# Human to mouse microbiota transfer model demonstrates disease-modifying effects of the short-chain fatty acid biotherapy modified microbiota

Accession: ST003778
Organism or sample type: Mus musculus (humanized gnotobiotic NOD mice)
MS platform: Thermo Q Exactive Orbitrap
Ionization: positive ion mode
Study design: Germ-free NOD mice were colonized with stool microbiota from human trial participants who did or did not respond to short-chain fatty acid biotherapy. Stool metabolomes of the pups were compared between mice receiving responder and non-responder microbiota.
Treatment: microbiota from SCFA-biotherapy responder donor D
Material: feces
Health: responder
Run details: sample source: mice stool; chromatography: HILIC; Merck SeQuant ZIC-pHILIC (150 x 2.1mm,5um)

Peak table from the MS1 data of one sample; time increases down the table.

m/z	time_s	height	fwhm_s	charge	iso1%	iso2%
202.1921	1239	1.7e6	211	-	-	-
153.1026	1239	1.7e6	26	-	-	-
274.1400	1239	1.6e6	14	-	-	-
387.2494	1239	1.2e6	26	-	-	-
191.1394	1239	1.2e6	12	-	-	-
281.1501	1239	1.1e6	26	-	-	-
298.1757	1240	4.8e6	14	1	18	-
341.2189	1240	3.7e6	14	-	-	-
356.1817	1240	2.7e6	23	-	-	-
407.2291	1240	2.1e6	15	1	32	-
194.1182	1240	2.1e6	154	1	18	-
359.2010	1240	1.8e6	27	-	-	-
518.2354	1240	1.1e6	10	-	-	-
332.1692	1240	1.1e6	18	-	-	-
251.1394	1243	1.2e6	20	-	-	-
372.2130	1244	4.1e6	26	-	-	-
331.1658	1244	3.2e6	23	-	-	-
361.1758	1244	1.1e6	13	-	-	-
481.2146	1245	2.4e6	21	-	-	-
324.1919	1247	1.3e6	37	-	-	-
104.1000	1247	1.1e6	5	-	-	-
354.2025	1249	4.1e6	29	1	21	-
411.2359	1249	1.7e6	11	1	19	-
258.1562	1249	1.5e6	22	-	-	-
200.1400	1249	1.4e6	19	-	-	-
120.1021	1249	1.3e6	22	-	-	-
132.1214	1250	3.9e6	19	-	-	-
249.1814	1250	3.1e6	15	1	14	-
416.2044	1250	1.6e6	42	-	-	-
292.1660	1251	3.5e6	18	1	21	-
147.1132	1251	3.3e6	22	-	-	-
413.2518	1251	2.1e6	15	-	-	-
553.2404	1251	1.6e6	11	1	35	-
431.2620	1251	1.5e6	15	1	23	-
289.1660	1251	1.5e6	24	-	-	-
316.1619	1252	3.1e6	19	-	-	-
272.1972	1252	1.5e6	34	-	-	-
355.2348	1253	1.5e6	14	1	21	-
207.6399	1254	1.9e6	15	-	-	-
183.1134	1255	4.0e6	21	1	10	-
287.6695	1255	2.1e6	16	-	-	-
370.1974	1255	1.8e6	32	-	-	-
123.0919	1255	1.7e6	58	-	-	-
156.1499	1255	1.1e6	23	-	-	-
283.1657	1255	2.6e6	16	-	-	-
347.1822	1256	2.2e6	19	-	-	-
362.2044	1257	2.1e6	13	1	21	-
255.6558	1257	1.4e6	14	-	-	-
317.1707	1258	3.3e6	21	-	-	-
382.1976	1258	2.8e6	22	1	21	-
527.2364	1258	2.2e6	13	1	26	-
138.1120	1258	1.8e6	11	-	-	-
352.1871	1258	1.6e6	26	1	18	-
228.1699	1258	1.1e6	22	-	-	-
417.2458	1258	9.6e5	14	-	-	-
274.2130	1259	4.6e6	14	-	-	-
266.1497	1259	3.9e6	14	1	16	-
224.1401	1259	2.7e6	13	1	17	-
327.2035	1259	2.3e6	9	-	-	-
270.1445	1259	9.9e5	17	-	-	-
384.2273	1261	2.4e6	21	-	-	-
235.1658	1261	1.8e6	13	-	-	-
130.0866	1262	3.4e6	35	1	9	-
266.1785	1262	1.8e6	14	2	30	-
301.1393	1262	1.1e6	20	-	-	-
130.6024	1263	1.4e6	16	-	-	-
262.1555	1263	1.3e6	31	-	-	-
233.1502	1263	1.0e6	16	-	-	-
298.1753	1264	3.1e6	16	-	-	-
139.0182	1265	3.6e6	468	-	-	-
429.2465	1265	2.2e6	19	-	-	-
189.1424	1265	2.2e6	11	-	-	-
297.1449	1265	1.1e6	27	-	-	-
287.1606	1266	4.6e6	24	-	-	-
418.2190	1267	3.1e6	13	1	22	-
209.1290	1267	2.9e6	17	-	-	-
303.1683	1267	1.7e6	26	-	-	-
325.1878	1267	1.3e6	16	-	-	-
165.1132	1267	1.1e6	8	-	-	-
106.0864	1268	1.5e6	25	-	-	-
335.1721	1270	1.8e6	21	-	-	-
269.1501	1271	4.8e6	24	1	15	-
324.1561	1271	1.2e6	15	1	33	-
166.1078	1271	9.7e5	45	-	-	-
244.1660	1272	4.1e6	14	-	-	-
278.1504	1272	2.9e6	17	1	21	-
340.1878	1272	1.8e6	16	-	-	-
92.0707	1272	1.7e6	15	-	-	-
254.6483	1272	1.0e6	17	2	26	-
374.1927	1273	3.4e6	12	-	-	-
284.1598	1273	1.2e6	10	-	-	-
296.1609	1273	1.1e6	20	-	-	-
166.0901	1273	9.7e5	167	-	-	-
221.1501	1273	3.8e6	13	1	10	-
273.1569	1273	2.0e6	17	-	-	-
266.1615	1273	1.4e6	13	-	-	-
386.1922	1273	1.3e6	19	-	-	-
425.1915	1273	1.0e6	23	1	35	-
368.1817	1273	9.7e5	14	-	-	-
136.0972	1274	4.2e6	19	-	-	-
